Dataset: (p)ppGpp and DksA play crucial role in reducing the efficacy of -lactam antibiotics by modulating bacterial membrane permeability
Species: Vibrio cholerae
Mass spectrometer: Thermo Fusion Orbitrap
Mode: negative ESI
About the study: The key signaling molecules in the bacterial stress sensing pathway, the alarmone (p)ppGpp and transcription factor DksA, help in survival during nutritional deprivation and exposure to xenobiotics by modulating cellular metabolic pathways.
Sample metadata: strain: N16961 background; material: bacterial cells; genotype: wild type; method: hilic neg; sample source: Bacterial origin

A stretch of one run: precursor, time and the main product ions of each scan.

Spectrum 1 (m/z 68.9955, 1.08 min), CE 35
66.295:999 57.556:844 52.602:767

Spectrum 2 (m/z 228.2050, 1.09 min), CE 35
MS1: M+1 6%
228.205:999 227.201:102

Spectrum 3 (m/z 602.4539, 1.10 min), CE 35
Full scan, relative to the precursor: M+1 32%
374.245:999 227.201:270 375.248:64

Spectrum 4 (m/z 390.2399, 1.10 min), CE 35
59.014:999 390.239:275 60.017:82

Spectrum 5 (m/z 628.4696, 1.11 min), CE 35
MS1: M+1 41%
374.244:999 253.217:350 375.248:60

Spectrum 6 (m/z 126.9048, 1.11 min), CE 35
126.905:999 59.014:519 79.957:399 80.965:154 68.995:74 60.932:59 109.994:49

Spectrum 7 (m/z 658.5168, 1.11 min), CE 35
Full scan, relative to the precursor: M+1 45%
374.244:999 283.264:303 253.217:87 375.248:72 255.233:31

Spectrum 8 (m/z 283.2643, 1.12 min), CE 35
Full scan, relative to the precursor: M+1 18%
283.264:999

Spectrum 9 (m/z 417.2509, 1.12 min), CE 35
59.014:999 374.244:800 375.248:79

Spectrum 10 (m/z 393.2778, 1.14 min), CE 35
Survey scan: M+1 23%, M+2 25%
59.013:999 227.201:856 257.154:579 61.988:409 60.967:286 151.134:257 58.897:247

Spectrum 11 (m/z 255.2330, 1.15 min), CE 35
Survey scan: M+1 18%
255.233:999 59.014:30

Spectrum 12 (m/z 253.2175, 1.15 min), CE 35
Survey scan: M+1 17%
253.217:999 209.154:15

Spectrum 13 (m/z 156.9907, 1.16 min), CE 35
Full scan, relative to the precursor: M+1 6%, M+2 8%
59.014:999

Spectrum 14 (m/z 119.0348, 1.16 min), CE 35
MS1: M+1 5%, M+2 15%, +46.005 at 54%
59.014:999

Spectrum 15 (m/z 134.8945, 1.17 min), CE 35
134.894:999 99.925:383 92.026:39 107.050:31 93.034:24 60.017:21

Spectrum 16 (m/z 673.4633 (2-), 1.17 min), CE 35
253.217:999 255.233:719 254.220:159 152.995:140 391.225:132 256.236:99 389.209:77 227.201:58 281.248:58 673.466:46 555.355:43 78.959:35

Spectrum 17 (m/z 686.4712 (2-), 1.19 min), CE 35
253.217:999 281.248:388 255.233:368 254.220:144 152.995:132 389.209:81 391.225:64 417.241:64 282.252:57 256.236:42 686.471:39 568.363:34

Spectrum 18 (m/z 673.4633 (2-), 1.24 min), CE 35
253.217:999 255.233:720 254.220:157 152.995:149 391.225:129 256.236:102 389.210:69 227.201:60 281.248:57 673.464:54 555.355:42 78.959:31

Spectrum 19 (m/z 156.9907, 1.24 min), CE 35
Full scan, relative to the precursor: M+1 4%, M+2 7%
59.014:999

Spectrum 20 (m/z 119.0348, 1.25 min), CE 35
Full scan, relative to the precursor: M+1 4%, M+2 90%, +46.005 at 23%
59.014:999

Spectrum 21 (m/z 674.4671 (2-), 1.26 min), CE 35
253.217:999 255.233:860 254.220:344 256.236:266 152.995:179 391.225:150 227.201:104 281.248:62 389.209:59 392.228:57 555.857:57 78.959:38 390.213:35 674.470:35

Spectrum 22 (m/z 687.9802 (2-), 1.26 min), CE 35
253.217:999 255.233:451 281.248:129 254.220:115 152.995:62 256.236:53 283.265:49 282.252:41 391.225:38

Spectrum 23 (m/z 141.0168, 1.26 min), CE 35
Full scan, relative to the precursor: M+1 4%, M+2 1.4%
59.014:999

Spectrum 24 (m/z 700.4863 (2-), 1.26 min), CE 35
253.217:999 281.248:824 282.252:195 255.233:194 254.220:180 152.995:146 417.240:118 283.264:106 700.490:84 389.210:50 391.225:44 582.376:31

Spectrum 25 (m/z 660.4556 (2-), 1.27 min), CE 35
253.217:999 227.201:708 225.186:626 660.460:570 255.233:474 254.220:73 256.236:45 152.995:40 228.204:37 78.959:36 424.246:36 140.011:36 391.225:33

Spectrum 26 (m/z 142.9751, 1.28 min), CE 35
59.014:999

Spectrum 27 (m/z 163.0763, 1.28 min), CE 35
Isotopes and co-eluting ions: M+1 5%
75.776:999 71.236:982 119.087:931 63.762:890 101.393:858

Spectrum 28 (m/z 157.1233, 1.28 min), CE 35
59.014:999

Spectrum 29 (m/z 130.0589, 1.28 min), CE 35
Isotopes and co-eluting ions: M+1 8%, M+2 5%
72.387:999 88.762:995 87.677:966 124.648:939 56.715:889 101.531:818 106.573:814 65.005:812

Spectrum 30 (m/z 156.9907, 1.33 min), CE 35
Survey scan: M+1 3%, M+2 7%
59.014:999

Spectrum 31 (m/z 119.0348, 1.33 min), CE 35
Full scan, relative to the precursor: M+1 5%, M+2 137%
59.014:999

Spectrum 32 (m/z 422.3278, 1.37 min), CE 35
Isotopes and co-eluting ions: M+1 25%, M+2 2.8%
59.014:999 225.185:65

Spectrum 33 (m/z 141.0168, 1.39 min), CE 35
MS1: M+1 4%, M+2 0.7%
59.014:999

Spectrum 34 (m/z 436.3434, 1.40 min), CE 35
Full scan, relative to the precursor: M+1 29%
376.251:999 59.014:485 375.248:249 61.988:112 374.244:105 400.265:75 200.830:65 179.207:58 58.939:56

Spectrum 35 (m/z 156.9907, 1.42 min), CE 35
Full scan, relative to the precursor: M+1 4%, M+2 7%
59.014:999

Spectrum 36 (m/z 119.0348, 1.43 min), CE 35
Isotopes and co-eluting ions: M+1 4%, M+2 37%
59.014:999

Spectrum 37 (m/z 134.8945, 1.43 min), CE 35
134.894:999 99.925:423 107.036:83 59.013:51 91.113:46

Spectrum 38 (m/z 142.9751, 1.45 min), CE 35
59.013:999

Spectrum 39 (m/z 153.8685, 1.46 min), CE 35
153.868:999 150.010:268 149.997:262 97.027:252 118.899:250

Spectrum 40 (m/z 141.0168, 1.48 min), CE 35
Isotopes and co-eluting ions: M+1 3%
59.014:999
